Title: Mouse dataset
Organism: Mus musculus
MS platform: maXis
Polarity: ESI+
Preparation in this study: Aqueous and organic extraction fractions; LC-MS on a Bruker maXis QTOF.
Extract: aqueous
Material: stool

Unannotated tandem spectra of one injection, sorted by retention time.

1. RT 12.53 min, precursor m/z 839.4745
839.4760(10000)|577.5114(2029)|184.0704(1510)|295.1484(1493)|751.4086(1379)|752.4170(1364)|567.3179(1348)|655.6199(1299)|103.9777(1218)|751.4177(1201)|693.4140(1169)|658.6177(1136)|650.8161(1120)|207.9981(1104)|231.1252(1039)|415.8412(1039)|289.1512(1006)|233.0657(974)

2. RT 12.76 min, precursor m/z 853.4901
853.4924(10000)|184.0766(2350)|641.4369(1716)|496.3295(1656)|765.4480(1355)|175.1318(1310)|467.2906(1144)|583.8826(1085)|276.9273(1039)|766.4241(1039)|500.3035(1024)|187.1256(1009)|419.7016(1009)|281.2329(994)|849.5712(934)|186.1238(903)|655.0115(903)|719.4916(903)

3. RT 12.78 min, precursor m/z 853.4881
853.4899(10000)|765.4384(1107)|184.0739(952)|591.5416(804)|567.3065(796)|493.2655(718)|851.6786(674)|581.3145(666)|795.5583(657)|380.2530(623)|394.4120(623)|332.7257(614)|581.3231(597)|206.1423(588)|479.2658(588)|215.1454(580)|220.2725(580)|582.3445(580)

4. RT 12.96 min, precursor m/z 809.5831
184.0727(10000)|146.9815(2605)|185.0812(2373)|749.4994(1820)|605.5510(1587)|603.5273(1150)|603.5691(1150)|467.2603(1063)|627.5240(1033)|625.5141(1019)|626.5167(1019)|95.0865(931)|164.9936(903)|370.7738(873)|750.5414(873)|250.9268(859)|362.1329(844)|210.1161(829)

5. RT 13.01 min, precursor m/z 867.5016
867.5009(10000)|184.0734(1827)|765.4412(1730)|733.4921(1599)|604.5448(1550)|309.1689(1484)|493.2790(1469)|479.2699(1272)|204.9037(1191)|495.2858(1158)|554.3516(1142)|707.7261(1142)|398.2034(1077)|259.2482(1060)|476.2582(1060)|865.5270(1028)|177.1110(1011)|200.9687(995)

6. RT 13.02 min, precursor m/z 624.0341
622.0291(10000)|540.0071(1240)|477.9918(769)|393.9668(564)|455.9850(435)|558.0145(411)|415.9718(308)|413.9796(302)|624.0352(294)|475.9941(253)|541.0107(234)|289.9423(157)|331.9555(152)|559.0183(147)|457.9898(143)|373.9695(122)|333.9598(112)|478.9961(112)

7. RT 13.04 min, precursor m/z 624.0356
622.0294(10000)|540.0046(1477)|558.0159(632)|477.9896(549)|393.9709(511)|475.9919(369)|455.9867(317)|415.9721(289)|351.9584(267)|331.9539(266)|413.9806(220)|624.0294(215)|289.9449(181)|541.0070(174)|291.9411(163)|125.9931(159)|457.9799(146)|478.9875(142)

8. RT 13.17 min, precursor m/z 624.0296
622.0286(10000)|540.0051(1346)|477.9892(556)|558.0185(547)|624.0355(432)|393.9707(425)|415.9691(419)|413.9746(343)|331.9533(324)|455.9885(292)|475.9998(283)|622.1242(219)|269.9354(206)|351.9582(201)|541.0085(191)|373.9673(148)|414.9736(147)|311.9506(130)

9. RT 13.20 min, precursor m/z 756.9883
184.0727(10000)|756.9807(4624)|733.9707(1675)|173.0922(1244)|529.3229(1228)|362.1669(1212)|730.4985(1196)|292.8893(1100)|447.8007(1085)|702.4521(1085)|281.2896(1069)|591.3733(1037)|476.3452(1021)|525.3514(1021)|612.4218(1021)|726.6951(1021)|729.9875(1021)|739.3847(1021)

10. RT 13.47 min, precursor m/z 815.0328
184.0724(10000)|815.0265(1658)|208.0069(1153)|812.7941(1132)|812.3036(1061)|630.5468(991)|800.9393(758)|810.7980(758)|233.1820(748)|804.3392(738)|812.0453(738)|558.8875(728)|564.3870(718)|605.5462(708)|609.5635(698)|673.5129(688)|813.2264(667)|317.1708(657)

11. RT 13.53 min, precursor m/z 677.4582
395.7490(10000)|547.8761(8126)|636.0901(6722)|224.1709(6565)|583.3688(5937)|587.0834(5859)|429.2634(5780)|499.3159(5780)|527.8219(5706)|447.7249(5392)|429.2743(5314)|577.5185(5314)|603.8868(5235)|175.1287(5157)|579.5178(5157)|176.1377(5078)|477.2883(5078)|135.0056(5000)

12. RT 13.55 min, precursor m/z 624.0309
622.0290(10000)|540.0059(1208)|558.0154(650)|477.9865(572)|455.9880(470)|475.9928(430)|624.0352(294)|331.9530(223)|413.9760(216)|289.9417(201)|125.9908(198)|415.9729(195)|393.9692(195)|457.9740(178)|269.9353(170)|478.9965(143)|247.9378(142)|292.9206(122)

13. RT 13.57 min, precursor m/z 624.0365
622.0293(10000)|540.0067(1311)|477.9861(517)|558.0173(403)|393.9722(305)|455.9851(304)|541.0041(287)|475.9948(283)|351.9607(275)|415.9693(274)|289.9414(233)|413.9783(216)|624.0327(204)|391.9786(200)|331.9520(182)|353.9555(166)|125.9912(145)|395.9630(133)

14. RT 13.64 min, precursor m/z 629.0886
629.0942(10000)|585.5156(1844)|546.0095(1476)|186.0815(1384)|511.8409(1346)|609.6617(1328)|216.1389(1255)|313.2028(1236)|186.1331(1218)|456.2802(1218)|619.6483(1218)|108.0805(1199)|496.3139(1199)|403.1552(1181)|429.7750(1181)|603.4074(1162)|365.1053(1144)|627.1447(1088)

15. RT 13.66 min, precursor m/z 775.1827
775.1857(10000)|184.0714(5215)|772.2686(2532)|773.5417(2251)|381.2355(1797)|772.9949(1797)|735.4811(1688)|582.0502(1602)|375.2052(1537)|746.4639(1493)|727.8921(1450)|430.2828(1428)|472.0591(1428)|761.5172(1428)|772.5067(1428)|512.3185(1385)|750.1442(1385)|263.2048(1364)

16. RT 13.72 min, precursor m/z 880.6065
880.6179(10000)|876.9432(1915)|825.2169(1846)|233.1875(1776)|755.7533(1776)|834.7980(1682)|291.1109(1659)|521.7407(1519)|728.5156(1519)|860.9259(1519)|186.1469(1495)|613.4077(1495)|679.4560(1495)|273.1813(1472)|186.1198(1449)|680.4732(1449)|184.8883(1426)|753.4243(1401)

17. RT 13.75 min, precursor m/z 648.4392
648.4353(10000)|313.7034(4177)|313.1971(3940)|448.3022(3333)|430.2788(2829)|525.3607(2795)|97.0627(2695)|361.6975(2661)|371.2604(2627)|510.0823(2593)|446.7949(2559)|157.1014(2525)|431.3198(2425)|610.0701(2392)|591.3881(2358)|624.0908(2324)|435.9407(2290)|439.2631(2290)

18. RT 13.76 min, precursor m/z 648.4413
648.4324(10000)|186.1222(1661)|175.1288(1605)|497.3278(1520)|603.3902(1122)|439.2630(1094)|467.3834(1065)|232.0096(1051)|174.0730(1037)|360.2002(994)|526.3510(980)|633.2724(966)|351.2292(952)|438.7862(952)|295.9320(923)|468.2953(923)|640.4244(923)|351.9084(909)

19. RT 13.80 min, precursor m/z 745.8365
745.8354(10000)|603.5346(2549)|463.2131(2080)|744.2392(2062)|743.9954(1791)|729.9808(1682)|649.9177(1393)|683.4298(1375)|612.4070(1338)|448.2893(1320)|664.0479(1320)|406.0697(1302)|431.2817(1302)|743.1668(1302)|400.7692(1284)|432.2666(1284)|635.9194(1284)|728.4849(1248)

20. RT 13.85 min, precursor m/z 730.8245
728.7381(10000)|728.2581(8394)|728.4857(7111)|117.0893(5641)|409.2617(5505)|685.4399(4127)|727.9907(3854)|678.4289(3806)|517.3085(3625)|411.2542(3441)|666.4402(3441)|699.2068(3349)|517.8292(3257)|547.3593(3120)|687.9589(3073)|729.0079(3073)|469.3044(3028)|711.8304(3028)

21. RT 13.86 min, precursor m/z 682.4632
682.4541(10000)|190.9016(1943)|166.1315(1676)|375.2323(1523)|504.3386(1523)|460.2854(1466)|680.4623(1466)|628.0895(1410)|482.6602(1390)|641.4321(1390)|655.4142(1371)|462.9451(1333)|680.7669(1315)|680.7162(1295)|560.0598(1276)|654.1207(1276)|468.8001(1238)|665.9398(1238)

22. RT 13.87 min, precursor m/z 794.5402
794.5351(10000)|791.5375(3780)|750.9898(2343)|572.3967(2312)|175.1381(2280)|687.4372(2251)|767.1763(2188)|484.3277(2157)|775.9995(2125)|439.2757(2094)|513.3193(2094)|761.0422(2094)|792.0359(2094)|452.2848(2063)|254.1403(2031)|285.8208(2031)|776.2854(2031)|144.0771(2000)

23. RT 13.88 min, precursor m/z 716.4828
716.4840(10000)|713.9833(5722)|713.7302(4741)|714.5659(3668)|438.3043(2689)|713.4810(2641)|313.1961(2347)|714.6934(2298)|681.1897(2028)|714.2427(2028)|455.2896(1906)|599.4887(1906)|714.9581(1858)|261.1425(1810)|674.4331(1810)|697.1299(1784)|714.7422(1784)|493.6577(1736)

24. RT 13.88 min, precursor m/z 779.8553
779.8570(10000)|776.5151(2787)|146.9893(1729)|426.2715(1729)|670.5314(1729)|155.0948(1685)|473.9552(1642)|751.9118(1642)|468.3005(1599)|732.5229(1577)|438.8128(1555)|99.0830(1534)|314.1866(1534)|777.0088(1512)|717.2304(1491)|739.5259(1491)|776.0121(1491)|776.2747(1469)

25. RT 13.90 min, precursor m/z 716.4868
716.4841(10000)|714.2354(4138)|713.7309(2656)|117.0915(2399)|713.9816(2289)|713.4843(1941)|700.7321(1813)|377.2436(1666)|714.9562(1447)|679.0565(1428)|714.4787(1428)|494.0070(1392)|531.8447(1392)|351.7405(1355)|555.3412(1318)|679.4578(1318)|700.4531(1318)|525.3500(1300)

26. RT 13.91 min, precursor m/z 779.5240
779.5223(10000)|776.0124(3118)|776.2729(2690)|776.7838(2646)|777.5319(2489)|716.6708(1973)|696.6202(1862)|460.3197(1838)|776.5259(1771)|748.2652(1682)|403.0157(1637)|409.2626(1614)|434.2761(1614)|496.8174(1614)|583.4149(1614)|699.9545(1614)|711.9421(1614)|469.5589(1592)

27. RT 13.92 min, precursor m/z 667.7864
667.7828(10000)|666.1967(5474)|447.2964(2225)|665.9533(2028)|554.3706(1235)|619.7430(1158)|175.1355(1097)|351.2181(1097)|615.2376(1097)|161.0170(1082)|652.1901(1067)|592.1337(1052)|666.1051(1052)|108.0891(1021)|166.1281(1021)|577.3927(1021)|329.2354(1006)|396.2411(1006)

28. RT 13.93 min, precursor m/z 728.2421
728.2422(10000)|724.9885(5024)|725.2253(3333)|525.3483(2363)|313.2055(2140)|725.7139(2114)|725.6228(2015)|724.4867(1990)|725.8094(1915)|372.7421(1891)|157.1213(1841)|697.2033(1841)|710.9547(1841)|711.7191(1791)|713.7327(1791)|226.9587(1766)|340.3050(1766)|460.8008(1766)

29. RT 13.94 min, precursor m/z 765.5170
765.5190(10000)|750.5078(1674)|519.3331(1395)|722.4739(1144)|339.3003(1088)|512.6791(1074)|619.4309(1074)|759.4946(1074)|738.9792(1046)|117.0941(1032)|211.1386(1032)|512.3232(1018)|308.2145(1004)|365.1198(1004)|731.9788(990)|762.0239(963)|763.2893(963)|727.9836(948)

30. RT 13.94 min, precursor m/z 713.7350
713.7297(10000)|447.2838(3689)|460.3022(3591)|711.2103(3398)|380.2453(2717)|710.9444(2573)|711.4747(2573)|710.6735(2355)|389.2642(2281)|711.7999(2281)|574.7225(2257)|419.2616(2208)|603.4064(2112)|701.6296(2087)|591.8819(1967)|283.0215(1942)|696.9932(1893)|652.6812(1820)

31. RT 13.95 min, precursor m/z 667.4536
667.4493(10000)|665.9516(9248)|195.1433(2213)|166.1282(2032)|663.9420(2015)|351.2258(1619)|409.2606(1583)|200.9589(1493)|354.8831(1403)|388.8864(1367)|108.0827(1349)|426.2881(1349)|634.8867(1349)|496.8281(1313)|547.3597(1313)|612.4520(1295)|665.7474(1277)|634.4104(1241)

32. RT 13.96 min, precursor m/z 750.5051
750.5038(10000)|748.2786(4209)|284.8158(4107)|748.4943(3838)|476.3023(3065)|642.1890(3029)|711.2045(3029)|447.2891(2962)|175.1303(2896)|726.1487(2793)|747.7715(2627)|496.8024(2592)|748.0070(2559)|474.9568(2524)|395.7612(2458)|166.1282(2390)|581.3164(2357)|746.9705(2323)

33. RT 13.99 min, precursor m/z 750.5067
750.5053(10000)|748.2291(2559)|748.0056(1892)|438.2794(1714)|418.2436(1534)|711.2265(1266)|186.1306(1227)|496.3188(1202)|710.9761(1023)|700.1863(984)|741.2697(972)|663.6789(959)|74.0739(946)|184.9133(946)|424.2727(933)|700.7921(933)|735.5051(933)|736.4658(933)

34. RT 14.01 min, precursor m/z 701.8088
701.8089(10000)|699.9652(3135)|700.1962(1884)|157.1039(1501)|467.3018(1359)|424.2711(1227)|231.1526(977)|581.7192(977)|391.2446(966)|92.0583(930)|482.3193(894)|591.0736(882)|313.1996(858)|118.0912(834)|250.9080(822)|392.3003(822)|662.7156(822)|688.5020(822)

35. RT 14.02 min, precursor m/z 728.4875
724.7332(10000)|725.9795(9833)|725.2353(9749)|409.2605(8429)|725.7233(8266)|621.4039(8099)|679.4402(7853)|726.4948(7853)|424.2578(7523)|485.2961(7523)|641.8708(7523)|504.3049(6859)|674.9344(6445)|374.8854(6366)|689.1340(6199)|429.2764(6115)|548.0301(6115)|714.2061(6115)

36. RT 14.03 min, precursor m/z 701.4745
701.4713(10000)|699.9628(2576)|421.2608(2487)|699.1982(1993)|438.2959(1923)|583.4004(1816)|690.0538(1622)|284.8190(1605)|667.4159(1517)|698.9807(1517)|683.4770(1482)|497.3168(1411)|405.2589(1357)|372.8920(1340)|680.7446(1305)|537.3481(1288)|166.0896(1270)|238.1460(1270)

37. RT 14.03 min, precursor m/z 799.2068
799.2051(10000)|750.5003(2581)|795.5136(2443)|767.7219(1918)|759.2322(1873)|195.7971(1804)|735.5153(1804)|764.5104(1781)|648.4070(1758)|656.4338(1689)|699.4701(1689)|796.2747(1689)|739.4974(1666)|447.2578(1644)|779.0070(1621)|758.9839(1598)|132.9852(1576)|367.8095(1553)

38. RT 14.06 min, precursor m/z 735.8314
735.8247(10000)|233.1744(1744)|474.6529(1588)|732.9836(1381)|409.2685(1302)|583.8927(1302)|186.1333(1198)|717.0007(1159)|734.2797(1120)|732.4634(1081)|184.0879(1016)|711.4588(964)|274.1853(950)|371.3064(950)|668.4404(925)|488.4402(911)|717.4914(911)|376.9073(898)

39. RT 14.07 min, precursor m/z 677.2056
677.2113(10000)|674.9506(5024)|674.2029(4935)|410.2676(3690)|577.5143(3557)|675.4488(3468)|496.8508(3334)|479.3298(3289)|675.1961(3289)|402.2608(3156)|674.4407(3111)|415.9466(3067)|489.8179(3067)|673.7147(3067)|674.6799(3067)|487.6576(3022)|652.4472(3022)|176.1324(2978)

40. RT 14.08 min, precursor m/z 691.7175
691.7223(10000)|689.7067(4126)|689.4517(2876)|689.8607(2529)|688.4656(2495)|688.9662(2167)|677.4421(1993)|612.4260(1837)|351.2241(1803)|233.1763(1750)|677.9472(1647)|438.2939(1421)|483.9030(1404)|688.2281(1387)|429.2558(1300)|673.9578(1300)|566.3371(1283)|244.1670(1265)

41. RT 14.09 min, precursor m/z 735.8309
735.8278(10000)|733.9889(2057)|397.2524(1588)|732.5230(1572)|547.3549(1505)|732.7759(1472)|176.1352(1405)|417.2767(1371)|328.2035(1338)|553.3873(1221)|672.4448(1221)|533.3467(1204)|582.3483(1187)|728.8540(1171)|715.4993(1137)|681.9692(1121)|648.1285(1104)|716.9747(1104)

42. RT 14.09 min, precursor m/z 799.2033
799.2111(10000)|727.9813(2795)|431.2786(2575)|795.2879(2438)|694.4631(2082)|795.0031(2082)|403.2390(2000)|762.9156(2000)|369.7282(1973)|797.0099(1973)|350.2119(1945)|634.7561(1945)|766.1073(1945)|313.1855(1918)|751.1682(1918)|302.1961(1890)|643.4048(1890)|779.5129(1890)

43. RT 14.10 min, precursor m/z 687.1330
687.1340(10000)|683.8363(1930)|438.2885(1523)|409.2526(1508)|175.1323(1357)|685.1432(1312)|115.0720(1297)|351.2182(1176)|366.1017(1146)|655.9038(1146)|672.2383(1146)|364.2343(1116)|630.7511(1116)|449.9557(1101)|469.9629(1101)|474.2976(1071)|215.8377(1056)|371.2371(1041)

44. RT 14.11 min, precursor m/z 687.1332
687.1308(10000)|467.3082(1977)|438.2794(1529)|496.3172(1417)|438.8021(1343)|526.3531(1343)|563.3652(1094)|677.2997(1094)|158.9629(1082)|590.3846(1069)|667.4487(1057)|449.2890(1045)|402.7606(1032)|622.7593(1020)|313.2032(983)|409.7646(983)|403.2236(958)|489.2924(945)

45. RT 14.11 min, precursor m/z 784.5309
784.5256(10000)|739.7372(1359)|726.0038(1331)|190.1215(1246)|351.7220(1189)|508.3355(1147)|654.3044(1133)|765.2535(1105)|563.3809(1062)|583.2950(1048)|732.0438(1048)|770.2611(1020)|596.7194(1005)|765.0392(1005)|769.7620(1005)|215.1718(991)|439.3008(991)|581.7194(991)

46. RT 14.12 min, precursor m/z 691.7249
691.7158(10000)|689.1967(6295)|689.4578(6083)|689.7015(3765)|689.9687(2952)|366.7342(2920)|518.8405(2530)|687.4479(2500)|660.4225(2470)|441.9327(2439)|230.1613(2409)|166.1230(2379)|577.9335(2258)|689.8265(2199)|453.3013(2169)|383.2163(2137)|518.3370(2108)|558.3659(2108)

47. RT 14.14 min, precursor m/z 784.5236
784.5250(10000)|184.0672(1361)|409.2704(1099)|176.1351(948)|301.1900(867)|137.1066(817)|764.7410(806)|484.3012(797)|679.4297(797)|421.2729(776)|519.0118(776)|642.4248(736)|437.2797(716)|185.1245(696)|465.9474(696)|190.0144(685)|342.2204(685)|584.8904(685)

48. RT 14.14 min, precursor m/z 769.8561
769.8512(10000)|725.7607(2979)|543.0329(2317)|361.2094(2034)|374.7351(1963)|546.7029(1773)|747.4594(1749)|275.1385(1725)|455.9405(1702)|724.9848(1678)|699.9595(1655)|144.9911(1631)|621.4187(1631)|554.8752(1607)|563.0310(1607)|724.7383(1607)|476.3062(1584)|716.8304(1584)

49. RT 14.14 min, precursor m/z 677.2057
677.2115(10000)|409.2633(6762)|525.8306(5684)|400.2754(5585)|447.3015(5342)|554.3762(5194)|496.3271(4951)|674.9423(4606)|380.2350(4557)|389.2498(4557)|331.2005(4510)|322.7065(4461)|438.2858(4412)|577.5059(4313)|571.3683(4018)|660.1715(3873)|287.1918(3824)|486.3136(3725)

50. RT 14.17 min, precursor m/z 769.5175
769.5191(10000)|751.5070(2510)|728.2728(2146)|753.5093(1882)|728.4908(1842)|433.2902(1761)|750.4816(1639)|254.1685(1620)|754.3631(1620)|177.0924(1559)|766.2770(1559)|714.4695(1478)|728.6487(1478)|556.0192(1458)|115.0813(1437)|748.7706(1437)|508.3437(1396)|542.7032(1396)

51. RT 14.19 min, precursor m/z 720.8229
720.8223(10000)|717.7395(2362)|717.2349(1693)|717.4846(1614)|409.7638(1575)|547.3592(1431)|704.2204(1116)|401.9175(1102)|489.8531(1102)|409.2587(1089)|703.2220(1089)|309.1761(1050)|553.8879(1037)|424.7794(997)|703.4712(997)|478.3107(984)|608.8907(984)|702.4775(984)

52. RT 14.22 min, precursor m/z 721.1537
721.1576(10000)|717.7315(2852)|718.2332(1777)|717.4879(1674)|717.8541(1250)|388.2413(1168)|703.4775(1002)|475.3166(878)|717.9722(858)|402.2552(806)|454.9492(806)|677.7087(785)|678.3772(785)|718.1100(785)|704.2101(775)|504.0055(764)|554.8723(764)|467.3249(754)

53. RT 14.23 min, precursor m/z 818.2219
776.0326(10000)|814.5253(8040)|816.0690(6960)|760.1694(5821)|422.7449(5694)|641.9365(5191)|206.1424(4936)|751.5188(4809)|799.2340(4809)|815.0397(4746)|612.4172(4682)|525.6573(4492)|739.2823(4428)|776.9976(4365)|801.7952(4365)|603.3297(4304)|766.1732(4304)|259.1715(4240)

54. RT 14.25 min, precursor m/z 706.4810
706.4787(10000)|703.4846(3213)|703.9641(2234)|704.2186(1701)|703.7150(1542)|702.7360(1470)|499.3294(1441)|666.1937(1441)|702.9775(1383)|686.7859(1326)|496.8287(1225)|702.4525(1167)|518.7036(1124)|342.7140(1081)|691.7016(1081)|424.2726(1037)|339.2191(1023)|108.0847(1008)

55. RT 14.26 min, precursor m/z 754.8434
754.8416(10000)|750.9958(2101)|751.7670(1556)|739.2183(1360)|752.0138(1329)|714.7292(1299)|721.6716(1299)|575.0422(1194)|739.4822(1194)|689.7245(1178)|740.2349(1178)|752.8178(1164)|447.2890(1148)|735.4950(1148)|435.2941(1133)|595.3780(1133)|248.1540(1103)|425.9304(1103)

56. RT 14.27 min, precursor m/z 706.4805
706.4838(10000)|703.7147(1425)|703.2179(1161)|704.2241(1017)|452.2808(776)|689.2136(721)|703.4674(665)|633.7590(640)|703.9596(640)|691.7175(624)|698.7336(616)|429.7880(609)|704.9343(592)|184.9812(576)|108.0931(569)|621.9105(569)|169.0471(552)|158.0859(544)

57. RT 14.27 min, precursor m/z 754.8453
754.8443(10000)|751.7487(1666)|751.4955(1212)|668.4102(1051)|739.2419(966)|717.2401(938)|740.4703(776)|431.5227(767)|108.0848(757)|742.6904(748)|751.1647(739)|204.9470(720)|713.9635(720)|741.4056(720)|752.2593(710)|714.6800(701)|613.3636(692)|745.1615(692)

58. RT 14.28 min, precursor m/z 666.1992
666.2015(10000)|186.1226(2162)|663.4130(1808)|284.8100(1436)|662.8544(1347)|498.3207(1277)|108.0869(1241)|439.7850(1241)|650.4819(1241)|652.6765(1241)|400.2639(1205)|554.8672(1205)|663.1895(1205)|409.2568(1188)|629.4125(1188)|371.7479(1170)|380.2462(1170)|431.7791(1170)

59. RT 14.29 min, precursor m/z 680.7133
680.7118(10000)|678.4410(3667)|677.2186(3105)|678.2006(2791)|666.2349(2456)|678.7150(2018)|677.4777(1982)|641.9672(1772)|677.7057(1685)|215.1548(1492)|438.2929(1473)|313.1927(1438)|661.7020(1438)|668.3998(1421)|679.1658(1351)|409.9294(1333)|678.9221(1333)|621.4391(1316)

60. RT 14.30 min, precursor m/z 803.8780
803.8810(10000)|801.5220(2515)|801.0600(2046)|786.7792(1804)|801.2969(1505)|762.2510(1265)|765.8213(1207)|456.2937(1179)|801.0176(1136)|346.1938(1037)|496.3102(1037)|787.0327(1037)|764.5001(1023)|764.5651(1023)|801.7773(1023)|439.2718(994)|800.2039(994)|717.2255(980)

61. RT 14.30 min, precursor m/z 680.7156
680.7089(10000)|438.2866(4918)|677.4540(4781)|678.4510(4617)|175.1488(3669)|678.5327(3395)|666.9651(3287)|351.2152(3015)|678.7025(2770)|532.0332(2526)|379.2380(2418)|380.2456(2418)|554.3759(2308)|503.3184(2173)|428.9055(2091)|678.9636(2011)|176.7856(1983)|671.9343(1983)

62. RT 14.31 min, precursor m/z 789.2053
789.2006(10000)|786.7894(2743)|787.0347(2413)|786.5335(2257)|184.0736(2218)|787.5013(2102)|787.2756(1849)|198.1827(1595)|776.5267(1538)|268.9479(1499)|179.1113(1479)|728.9510(1479)|783.0847(1479)|773.8337(1440)|449.9771(1401)|503.9996(1381)|244.8078(1362)|745.1603(1362)

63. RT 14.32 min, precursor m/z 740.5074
740.5012(10000)|739.0044(1976)|736.7198(1732)|737.4977(1544)|728.8917(1255)|724.9638(1227)|175.1276(1212)|305.8781(1212)|728.4404(1169)|397.9258(1097)|738.6982(1082)|736.8332(1039)|709.0511(1025)|108.0889(1010)|359.2227(1010)|373.2419(1010)|417.2429(1010)|696.2108(1010)

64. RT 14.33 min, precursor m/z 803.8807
803.8794(10000)|801.2906(2842)|802.0468(1591)|801.7760(1434)|801.3569(1250)|424.2809(1122)|302.7188(1065)|441.9243(1051)|583.8815(1051)|761.7123(1037)|765.0233(1023)|750.8536(994)|761.2565(994)|764.5272(994)|786.7692(994)|256.8922(980)|313.2005(980)|526.8400(980)

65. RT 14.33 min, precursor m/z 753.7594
753.7571(10000)|750.2520(5325)|751.4907(3667)|740.2298(3370)|750.5068(3044)|750.0191(2907)|716.0797(2663)|750.8529(2527)|380.2495(2445)|751.2560(2309)|447.2992(2254)|730.0097(2228)|576.3795(2173)|720.7580(2065)|748.3525(2010)|337.8570(1984)|595.6940(1984)|546.0054(1956)

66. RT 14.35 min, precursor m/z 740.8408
740.8387(10000)|739.2475(6754)|728.2235(1977)|738.9927(1894)|389.2552(1826)|686.7998(1826)|738.0869(1793)|554.8629(1742)|374.7583(1609)|699.4948(1491)|429.2639(1475)|382.2388(1407)|505.3333(1391)|738.3233(1324)|738.6439(1324)|518.3411(1290)|518.5088(1274)|402.7516(1240)

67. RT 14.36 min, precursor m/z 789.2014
789.2002(10000)|787.0309(1180)|750.7571(965)|787.2535(947)|786.7950(903)|772.2284(831)|446.7150(706)|772.2789(697)|729.9933(679)|783.9141(670)|430.2612(635)|735.8123(635)|747.7282(635)|772.0182(635)|476.3223(626)|743.4904(626)|738.9847(617)|775.9937(617)

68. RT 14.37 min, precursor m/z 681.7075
681.7039(10000)|678.1981(2829)|627.9051(2802)|409.7663(2610)|429.2776(2582)|604.4155(2555)|678.8244(2418)|204.0730(2335)|666.2125(2253)|621.4213(2142)|666.6973(2142)|458.2937(2060)|583.3776(2060)|179.1085(1950)|350.2155(1950)|605.3984(1923)|679.4486(1923)|197.1109(1895)

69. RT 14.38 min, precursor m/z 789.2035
789.2017(10000)|786.7642(1451)|785.5450(1351)|740.5123(1266)|718.2114(1223)|716.9905(1194)|786.8224(1152)|291.9841(1095)|554.3895(1095)|381.7409(1081)|718.6808(1081)|787.0257(1081)|751.6824(1053)|744.5460(1024)|751.8898(1010)|186.1333(996)|266.7816(996)|786.4962(996)

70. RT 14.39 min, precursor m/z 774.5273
774.5165(10000)|728.7517(1840)|519.3137(1560)|524.8546(1560)|770.8795(1560)|397.2431(1500)|729.7625(1500)|369.8812(1460)|537.3527(1460)|585.7053(1460)|771.3381(1460)|728.9827(1420)|396.9179(1379)|529.0302(1379)|772.2594(1379)|344.2115(1360)|729.2891(1360)|733.4927(1360)

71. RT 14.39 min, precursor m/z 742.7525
740.5009(10000)|740.8365(6235)|740.1684(4182)|742.7558(3098)|741.1781(2822)|740.7362(1952)|739.2582(1748)|739.4940(1147)|739.7528(1064)|702.4525(925)|549.3604(805)|727.9662(777)|739.1072(731)|117.9658(703)|741.2485(703)|702.7448(694)|721.1240(694)|726.7115(694)

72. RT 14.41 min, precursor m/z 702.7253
702.7280(10000)|380.2402(3763)|454.9551(3307)|659.9265(3231)|525.3585(3193)|682.4783(3154)|497.3579(2890)|663.2074(2890)|489.2923(2776)|545.8843(2776)|467.9731(2738)|539.3337(2738)|609.7309(2738)|646.9836(2738)|373.7379(2700)|548.3889(2662)|342.2278(2624)|425.9303(2624)

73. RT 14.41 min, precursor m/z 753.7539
753.7597(10000)|751.4938(5222)|751.1768(4817)|751.0106(4412)|735.9957(3934)|739.2543(3934)|721.6449(3494)|750.5176(3494)|750.2600(3089)|448.2777(3015)|432.2751(2905)|739.5044(2831)|175.1338(2757)|588.8305(2722)|750.8478(2685)|409.2725(2648)|582.3721(2648)|706.9696(2648)

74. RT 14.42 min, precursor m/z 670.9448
670.9454(10000)|438.7905(4878)|669.4227(3499)|668.1098(3464)|186.1197(2969)|411.2639(2863)|365.1098(2756)|108.0847(2721)|447.2815(2686)|165.9306(2580)|200.9641(2474)|583.9106(2474)|430.2623(2439)|618.7277(2439)|512.6611(2402)|607.7128(2367)|415.9510(2297)|195.1515(2262)
